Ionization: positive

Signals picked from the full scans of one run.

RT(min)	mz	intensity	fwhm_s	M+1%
3.98	642.145	1.9e4	2	-
3.98	537.123	1.8e4	1	-
3.98	655.640	1.8e4	2	-
3.98	520.731	1.6e4	2	-
3.98	536.923	1.4e4	2	-
3.98	633.381	1.3e4	3	-
3.98	517.912	1.3e4	2	-
3.98	642.618	1.1e4	2	78
3.98	642.867	1.1e4	2	-
3.98	622.125	1.1e4	3	-
3.98	521.724	9.7e3	2	-
3.99	523.937	8.9e4	2	-
3.99	523.534	8.8e4	2	-
3.99	651.900	6.7e4	2	106
3.99	520.130	4.4e4	2	-
3.99	521.321	4.2e4	3	50
3.99	525.521	4.2e4	2	-
3.99	520.532	3.7e4	3	-
3.99	525.924	3.3e4	2	-
3.99	637.389	2.9e4	2	-
3.99	646.406	2.3e4	2	-
3.99	545.928	2.2e4	2	-
3.99	863.841	1.9e4	2	107
3.99	637.137	1.9e4	2	116
3.99	513.516	1.7e4	2	-
3.99	644.387	1.3e4	2	-
3.99	546.125	1.3e4	1	-
3.99	867.846	1.3e4	2	90
3.99	633.133	1.3e4	3	-
3.99	662.909	9.2e4	2	78
3.99	652.649	8.6e4	2	-
3.99	876.865	8.6e4	2	126
3.99	529.137	7.4e4	3	-
3.99	656.657	7.3e4	3	108
3.99	528.933	5.9e4	2	-
3.99	532.942	5.6e4	3	-
3.99	542.738	5.5e4	3	-
3.99	533.932	4.8e4	2	-
3.99	529.925	4.8e4	2	-
3.99	657.412	4.0e4	3	-
